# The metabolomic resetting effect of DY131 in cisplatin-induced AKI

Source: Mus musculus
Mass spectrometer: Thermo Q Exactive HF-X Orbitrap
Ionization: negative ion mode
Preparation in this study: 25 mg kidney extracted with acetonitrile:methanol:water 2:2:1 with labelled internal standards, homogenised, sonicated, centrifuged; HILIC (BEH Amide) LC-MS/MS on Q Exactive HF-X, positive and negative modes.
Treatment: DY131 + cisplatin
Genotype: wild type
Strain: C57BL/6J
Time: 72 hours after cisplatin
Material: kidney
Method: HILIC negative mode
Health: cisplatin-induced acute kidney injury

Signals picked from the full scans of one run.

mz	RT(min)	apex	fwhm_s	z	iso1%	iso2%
294.029	6.07	2.6e5	8	-	-	-
190.015	6.07	4.8e4	4	-	-	-
216.050	6.07	2.3e4	8	-	-	-
250.038	6.07	2.0e4	4	-	-	-
473.200	6.07	1.8e4	4	-	-	-
325.184	6.07	1.5e4	22	-	-	-
181.013	6.08	3.4e4	6	-	-	-
315.080	6.08	1.4e4	12	-	-	-
105.959	6.08	1.2e4	15	-	-	-
241.216	6.10	1.6e4	6	-	-	-
129.018	6.11	6.7e4	11	-	-	-
254.015	6.11	3.9e4	7	-	-	-
156.029	6.11	3.3e4	6	-	-	-
252.054	6.11	3.1e4	5	-	-	-
166.983	6.11	2.5e4	10	-	-	-
525.664	6.13	1.1e5	4	-	-	-
325.017	6.13	8.9e4	4	-	-	-
126.030	6.13	6.1e4	40	-	-	-
157.122	6.13	6.0e4	9	-	-	-
94.029	6.13	4.3e4	29	-	-	-
96.008	6.13	3.9e4	29	-	-	-
82.953	6.13	3.1e4	9	-	-	-
297.243	6.13	2.5e4	26	-	-	-
429.126	6.14	1.6e5	7	-	-	-
513.664	6.14	1.5e5	4	-	-	-
327.180	6.14	4.6e4	8	-	-	-
175.983	6.16	6.0e4	7	-	-	-
252.046	6.17	2.4e5	4	-	-	-
334.049	6.19	2.3e5	4	-	-	-
328.984	6.21	2.7e5	5	-	-	-
246.981	6.22	2.2e5	6	-	-	-
183.026	6.22	1.4e5	3	-	-	-
299.005	6.22	7.1e4	7	-	-	-
148.039	6.22	5.8e4	31	-	-	-
110.024	6.23	9.0e4	130	-	-	-
171.102	6.25	1.1e5	30	-	-	-
259.129	6.27	2.3e5	4	-	-	-
158.042	6.27	5.5e4	6	-	-	-
203.028	6.28	2.3e5	11	-	-	-
125.899	6.28	6.5e4	52	-	-	-
249.054	6.28	2.3e4	9	-	-	-
131.034	6.30	2.6e5	5	-	-	-
123.901	6.30	1.3e5	84	-	-	-
286.060	6.33	1.1e5	5	-	-	-
169.086	6.33	1.7e4	7	-	-	-
242.078	6.34	2.8e4	5	-	-	-
182.031	6.34	2.2e4	11	-	-	-
241.094	6.34	1.9e4	7	-	-	-
173.092	6.36	1.2e5	5	-	-	-
159.029	6.36	1.1e5	6	-	-	-
320.037	6.36	6.9e4	11	-	-	-
144.065	6.36	4.0e4	10	-	-	-
102.055	6.36	3.9e4	8	-	-	-
187.097	6.36	3.7e4	8	-	-	-
431.072	6.36	2.2e4	7	-	-	-
183.076	6.36	1.9e4	5	-	-	-
207.050	6.36	1.3e4	7	-	-	-
357.088	6.37	2.2e4	8	-	-	-
186.040	6.37	1.3e4	6	-	-	-
142.014	6.39	2.7e5	4	-	-	-
71.013	6.39	8.3e4	7	-	-	-
325.184	6.39	1.7e4	13	-	-	-
228.087	6.41	2.0e5	5	-	-	-
290.020	6.41	1.4e5	4	-	-	-
265.083	6.41	1.2e5	4	-	-	-
193.035	6.41	6.0e4	14	-	-	-
105.018	6.41	5.6e4	16	-	-	-
150.041	6.41	4.9e4	11	-	-	-
82.953	6.41	3.2e4	15	-	-	-
208.934	6.41	1.5e4	8	-	-	-
306.171	6.41	9.6e3	9	-	-	-
163.024	6.42	5.7e4	7	-	-	-
133.013	6.42	5.3e4	8	-	-	-
232.013	6.42	4.4e4	5	-	-	-
235.953	6.42	4.1e4	10	-	-	-
145.049	6.42	3.5e4	10	-	-	-
302.073	6.42	2.6e4	4	-	-	-
294.029	6.42	2.6e4	15	-	-	-
209.045	6.42	2.4e4	14	-	-	-
154.036	6.42	2.3e4	6	-	-	-
212.092	6.42	2.1e4	12	-	-	-
216.036	6.42	1.8e4	6	-	-	-
213.051	6.44	8.4e4	4	-	-	-
166.983	6.44	2.9e4	14	-	-	-
244.093	6.44	2.6e4	6	-	-	-
225.168	6.44	2.5e4	8	-	-	-
297.004	6.44	2.2e4	13	-	-	-
313.104	6.44	1.6e4	5	-	-	-
108.044	6.44	1.4e4	8	-	-	-
398.123	6.44	1.2e4	8	-	-	-
337.078	6.45	8.9e4	4	-	-	-
146.024	6.45	3.2e4	10	-	-	-
196.993	6.45	3.1e4	13	-	-	-
153.029	6.45	1.6e4	9	-	-	-
159.065	6.47	6.8e4	6	-	-	-
140.034	6.47	2.2e4	26	-	-	-
224.022	6.48	2.8e5	4	-	-	-
86.024	6.48	3.8e4	24	-	-	-
187.097	6.48	2.9e4	6	-	-	-
254.015	6.48	2.8e4	15	-	-	-
315.080	6.48	1.9e4	14	-	-	-
199.169	6.48	1.6e4	7	-	-	-
164.038	6.50	7.6e4	8	-	-	-
127.014	6.50	4.5e4	13	-	-	-
277.086	6.50	4.1e4	4	-	-	-
169.992	6.50	1.7e4	10	-	-	-
115.039	6.52	1.5e5	23	-	-	-
80.964	6.52	2.9e4	9	-	-	-
295.227	6.52	1.1e4	5	-	-	-
99.044	6.55	2.7e5	5	-	-	-
218.006	6.55	2.4e4	6	-	-	-
102.055	6.56	1.6e5	7	-	-	-
308.098	6.56	9.8e4	6	-	-	-
174.991	6.56	5.0e4	34	-	-	-
293.175	6.56	2.6e4	26	-	-	-
189.087	6.58	1.0e5	5	-	-	-
167.043	6.58	8.9e4	6	-	-	-
125.034	6.58	7.3e4	6	-	-	-
214.071	6.58	4.6e4	4	-	-	-
303.051	6.58	2.6e4	6	-	-	-
311.169	6.58	2.6e4	19	-	-	-
265.020	6.58	2.4e4	6	-	-	-
395.116	6.58	2.0e4	4	-	-	-
227.064	6.59	1.6e5	6	-	-	-
291.130	6.59	8.7e4	4	-	-	-
109.039	6.59	8.0e4	8	-	-	-
329.086	6.59	4.9e4	4	-	-	-
323.037	6.59	4.7e4	17	-	-	-
208.057	6.59	2.9e4	6	-	-	-
212.032	6.59	2.6e4	7	-	-	-
284.267	6.59	2.6e4	30	-	-	-
91.029	6.59	2.5e4	22	-	-	-
243.038	6.59	2.2e4	6	-	-	-
187.060	6.61	2.6e5	4	-	-	-
143.034	6.61	1.4e5	8	-	-	-
180.066	6.61	1.7e4	15	-	-	-
211.083	6.63	4.0e4	8	-	-	-
129.018	6.64	2.5e5	4	-	-	-
85.028	6.64	2.3e5	4	-	-	-
210.007	6.64	7.8e4	3	-	-	-
173.008	6.64	5.1e4	6	-	-	-
299.097	6.66	8.4e4	5	-	-	-
311.037	6.66	4.7e4	4	-	-	-
249.054	6.66	2.5e4	9	-	-	-
377.059	6.66	1.7e4	6	-	-	-
254.015	6.66	1.5e4	5	-	-	-
113.034	6.67	2.3e5	7	-	-	-
188.067	6.67	2.1e5	4	-	-	-
114.018	6.67	1.6e5	8	-	-	-
245.113	6.67	9.7e4	5	-	-	-
216.023	6.67	8.6e4	5	-	-	-
202.035	6.67	6.5e4	6	-	-	-
71.013	6.67	3.7e4	5	-	-	-
163.024	6.67	3.6e4	9	-	-	-
235.953	6.67	2.3e4	5	-	-	-
404.105	6.67	2.2e4	5	-	-	-
258.071	6.67	2.1e4	7	-	-	-
325.184	6.67	2.0e4	7	-	-	-
214.048	6.69	1.4e5	3	-	-	-
189.076	6.69	1.2e5	3	-	-	-
261.037	6.69	4.5e4	10	-	-	-
82.953	6.69	2.5e4	6	-	-	-
339.096	6.69	1.8e4	4	-	-	-
123.055	6.69	1.8e4	6	-	-	-
294.029	6.69	1.1e4	6	-	-	-
207.014	6.70	1.9e5	6	-	-	-
380.062	6.70	1.0e5	3	-	-	-
305.027	6.70	2.4e4	11	-	-	-
159.065	6.72	1.1e5	5	-	-	-
156.066	6.72	4.7e4	10	-	-	-
172.957	6.72	4.3e4	7	-	-	-
108.044	6.72	1.4e4	5	-	-	-
166.983	6.73	3.2e4	5	-	-	-
218.139	6.75	1.6e5	3	-	-	-
369.098	6.75	1.3e5	6	-	-	-
96.968	6.75	1.0e5	33	-	-	-
383.114	6.76	1.1e5	5	-	-	-
120.037	6.76	1.1e5	267	-	-	-
232.082	6.76	7.6e4	3	-	-	-
168.980	6.76	6.5e4	5	-	-	-
143.070	6.76	4.7e4	5	-	-	-
542.068	6.76	3.5e4	5	-	-	-
302.100	6.78	2.2e5	5	-	-	-
152.995	6.78	2.0e5	4	-	-	-
256.095	6.78	1.7e5	4	-	-	-
257.043	6.78	1.6e5	4	-	-	-
228.064	6.78	1.5e5	4	-	-	-
197.021	6.78	1.4e5	4	-	-	-
210.053	6.78	1.3e5	5	-	-	-
319.090	6.78	9.4e4	5	-	-	-
253.009	6.78	7.9e4	5	-	-	-
398.119	6.78	5.7e4	5	-	-	-
374.121	6.79	2.4e5	4	-	-	-
73.028	6.79	1.9e5	6	-	-	-
206.154	6.79	3.9e4	11	-	-	-
114.935	6.81	1.8e5	19	-	-	-
86.024	6.81	3.1e4	6	-	-	-
144.065	6.84	1.6e5	5	-	-	-
116.070	6.84	1.5e5	12	-	-	-
200.032	6.84	1.2e5	10	-	-	-
170.045	6.84	6.1e4	8	-	-	-
367.104	6.85	2.5e5	5	-	-	-
225.061	6.85	1.4e5	3	-	-	-
159.029	6.85	1.3e5	6	-	-	-
221.066	6.85	9.2e4	12	-	-	-
177.039	6.85	8.7e4	4	-	-	-
157.122	6.85	8.2e4	44	-	-	-
156.000	6.85	4.6e4	5	-	-	-
166.983	6.85	4.6e4	8	-	-	-
327.181	6.87	5.7e4	6	-	-	-
275.032	6.88	1.6e5	4	-	-	-
323.037	6.88	1.5e5	6	-	-	-
404.104	6.88	6.4e4	4	-	-	-
176.034	6.88	5.5e4	80	-	-	-
341.108	6.88	5.3e4	8	-	-	-
451.086	6.90	2.4e5	4	-	-	-
140.011	6.90	2.0e5	3	-	-	-
152.995	6.90	1.0e5	4	-	-	-
103.039	6.91	2.6e5	40	-	-	-
211.996	6.91	2.5e5	4	-	-	-
199.000	6.91	1.5e5	8	-	-	-
112.998	6.91	8.5e4	22	-	-	-
96.968	6.93	2.1e5	28	-	-	-
187.097	6.93	4.8e4	45	-	-	-
82.953	6.95	2.7e4	4	-	-	-
85.028	6.96	2.4e5	6	-	-	-
231.062	6.96	1.2e5	4	-	-	-
166.974	6.96	4.0e4	5	-	-	-
145.559	6.98	1.9e5	3	-	-	-
205.071	6.98	1.6e5	4	-	-	-
331.055	6.98	1.6e5	5	-	-	-
337.063	6.98	1.4e5	5	-	-	-
353.036	6.98	8.6e4	5	-	-	-
244.013	6.98	7.1e4	5	-	-	-
196.022	6.98	6.6e4	5	-	-	-
99.006	6.98	5.7e4	33	-	-	-
186.040	6.98	5.6e4	7	-	-	-
282.252	6.98	3.1e4	36	-	-	-
806.133	6.99	1.3e5	3	-	-	-
228.048	6.99	9.7e4	4	-	-	-
359.044	6.99	7.7e4	5	-	-	-
488.162	6.99	7.5e4	6	-	-	-
105.018	6.99	6.5e4	15	-	-	-
226.995	6.99	6.2e4	5	-	-	-
311.169	6.99	4.9e4	12	-	-	-
414.044	6.99	4.6e4	4	-	-	-
185.081	6.99	3.5e4	19	-	-	-
233.154	6.99	3.4e4	10	-	-	-
158.909	6.99	3.1e4	17	-	-	-
122.975	7.01	3.5e4	7	-	-	-
131.034	7.02	1.0e5	108	-	-	-
243.061	7.02	8.8e4	3	-	-	-
232.082	7.02	8.2e4	4	-	-	-
327.181	7.02	4.1e4	32	-	-	-
95.951	7.02	3.9e4	8	-	-	-
250.057	7.04	2.8e5	6	-	-	-
386.139	7.04	6.2e4	4	-	-	-
401.130	7.04	2.7e4	4	-	-	-
160.024	7.05	1.6e5	6	-	-	-
242.079	7.05	3.3e4	9	-	-	-
200.056	7.07	6.9e4	4	-	-	-
204.050	7.08	6.6e4	4	-	-	-
158.081	7.08	3.4e4	16	-	-	-
225.994	7.08	2.1e4	5	-	-	-
300.120	7.10	5.3e4	5	-	-	-
327.001	7.10	3.3e4	6	-	-	-
301.065	7.10	3.3e4	6	-	-	-
297.243	7.10	2.8e4	13	-	-	-
279.035	7.10	2.5e4	6	-	-	-
229.011	7.10	2.4e4	5	-	-	-
236.987	7.11	2.3e5	8	-	-	-
287.049	7.11	1.5e5	6	-	-	-
314.965	7.11	1.1e5	6	-	-	-
114.018	7.11	1.1e5	24	-	-	-
235.991	7.11	7.0e4	9	-	-	-
308.992	7.11	3.9e4	5	-	-	-
71.013	7.11	3.3e4	7	-	-	-
303.232	7.11	2.4e4	16	-	-	-
346.056	7.13	4.7e4	6	-	-	-
313.969	7.13	2.8e4	7	-	-	-
619.068	7.14	5.3e4	6	-	-	-
96.008	7.14	3.4e4	7	-	-	-
100.003	7.14	3.3e4	30	-	-	-
321.130	7.14	2.5e4	6	-	-	-
284.267	7.14	2.1e4	15	-	-	-
295.227	7.14	2.0e4	16	-	-	-
203.030	7.16	1.6e5	5	-	-	-
300.085	7.16	1.2e5	3	-	-	-
226.048	7.16	1.2e5	4	-	-	-
245.078	7.16	1.0e5	3	-	-	-
261.109	7.16	5.5e4	5	-	-	-
455.096	7.16	5.1e4	4	-	-	-
214.995	7.16	4.7e4	4	-	-	-
164.071	7.16	2.0e4	19	-	-	-
196.985	7.17	1.0e5	5	-	-	-
142.050	7.17	9.5e4	14	-	-	-
168.077	7.17	3.6e4	13	-	-	-
173.081	7.17	2.9e4	27	-	-	-
92.024	7.17	2.5e4	24	-	-	-
116.070	7.19	1.6e5	17	-	-	-
163.024	7.19	4.9e4	10	-	-	-
202.025	7.19	1.5e4	11	-	-	-
486.042	7.21	1.6e5	5	-	-	-
468.032	7.21	9.9e4	5	-	-	-
177.039	7.22	2.2e5	4	-	-	-
264.108	7.22	3.5e4	5	-	-	-
226.995	7.24	2.3e5	6	1	8	-
418.041	7.25	1.2e5	8	1	14	-
231.062	7.25	2.5e4	4	-	-	-
189.051	7.25	2.4e4	8	-	-	-
293.176	7.25	1.7e4	17	-	-	-
837.089	7.25	1.7e4	4	-	-	-
270.002	7.25	1.6e4	17	-	-	-
172.097	7.25	1.3e4	9	-	-	-
172.957	7.27	6.5e4	24	-	-	-
418.542	7.27	2.5e4	7	2	66	-
196.993	7.27	1.9e4	6	-	-	-
563.030	7.27	1.7e4	5	-	-	-
243.027	7.28	4.4e4	4	-	-	-
298.033	7.28	3.2e4	7	-	-	-
235.953	7.28	3.0e4	4	-	-	-
242.006	7.28	2.8e4	7	-	-	-
183.004	7.28	1.4e4	8	-	-	-
296.037	7.30	7.2e4	6	-	-	-
157.122	7.30	6.8e4	24	-	-	-
233.077	7.30	5.2e4	5	-	-	-
256.022	7.30	3.2e4	8	-	-	-
231.941	7.30	2.2e4	6	-	-	-
112.936	7.31	2.4e5	6	-	-	-
257.006	7.31	2.2e5	7	-	-	-
247.093	7.31	8.6e4	5	-	-	-
91.029	7.31	2.2e4	31	-	-	-
329.011	7.33	6.7e4	7	-	-	-
274.104	7.33	4.2e4	5	-	-	-
140.034	7.33	2.3e4	13	-	-	-
199.133	7.33	1.2e4	6	-	-	-
307.114	7.35	1.3e5	6	-	-	-
158.008	7.35	6.8e4	4	-	-	-
135.029	7.35	6.3e4	18	-	-	-
237.966	7.35	2.8e4	4	-	-	-
286.015	7.35	2.1e4	5	-	-	-
188.962	7.36	2.4e5	7	-	-	-
168.005	7.36	1.0e5	6	-	-	-
282.944	7.36	8.7e4	6	-	-	-
222.977	7.36	8.6e4	3	-	-	-
234.061	7.36	8.4e4	5	-	-	-
388.095	7.36	7.6e4	5	-	-	-
266.939	7.36	5.6e4	8	-	-	-
447.065	7.36	5.2e4	5	-	-	-
242.936	7.36	5.0e4	7	-	-	-
321.130	7.36	3.6e4	6	-	-	-
244.959	7.36	2.7e4	5	-	-	-
309.970	7.36	2.6e4	5	-	-	-
159.065	7.36	2.6e4	17	-	-	-
342.911	7.36	2.0e4	5	-	-	-
396.115	7.36	1.9e4	5	-	-	-
235.991	7.36	1.6e4	5	-	-	-
279.566	7.38	8.7e4	4	-	-	-
219.062	7.38	6.1e4	4	-	-	-
315.060	7.38	5.6e4	5	-	-	-
202.035	7.38	5.2e4	5	-	-	-
210.910	7.38	4.9e4	5	-	-	-
338.000	7.38	3.5e4	6	-	-	-
270.938	7.38	1.9e4	9	-	-	-
241.217	7.38	1.2e4	9	-	-	-
225.048	7.39	9.3e4	5	-	-	-
573.075	7.39	6.0e4	4	-	-	-
250.144	7.39	1.9e4	11	-	-	-
260.957	7.39	1.4e4	4	-	-	-
259.057	7.41	1.8e4	4	-	-	-
295.227	7.41	1.4e4	8	-	-	-
403.556	7.44	8.7e4	4	2	37	-
180.062	7.44	3.4e4	7	-	-	-
145.049	7.44	2.8e4	10	-	-	-
498.043	7.44	2.7e4	6	-	-	-
283.104	7.46	1.1e5	5	-	-	-
194.905	7.46	5.9e4	18	-	-	-
82.953	7.46	5.3e4	42	-	-	-
430.074	7.46	2.6e4	4	-	-	-
262.953	7.46	1.2e4	5	-	-	-
241.022	7.47	1.4e5	6	-	-	-
116.070	7.47	1.4e5	174	-	-	-
260.088	7.47	7.2e4	4	-	-	-
114.055	7.47	6.3e4	11	-	-	-
516.053	7.47	4.5e4	8	-	-	-
356.109	7.47	3.8e4	4	-	-	-
160.910	7.47	1.7e4	15	-	-	-
188.019	7.49	1.2e5	4	-	-	-
156.000	7.49	2.9e4	22	-	-	-
237.870	7.49	1.3e4	5	-	-	-
238.869	7.49	1.2e4	6	-	-	-
191.019	7.50	5.6e4	25	-	-	-
288.949	7.50	5.5e4	12	-	-	-
95.951	7.50	4.7e4	19	-	-	-
319.009	7.50	4.2e4	4	-	-	-
308.854	7.50	1.7e4	7	-	-	-
314.857	7.50	1.2e4	7	-	-	-
184.001	7.52	1.4e5	5	-	-	-
405.073	7.52	1.0e5	5	-	-	-
501.053	7.52	7.4e4	4	-	-	-
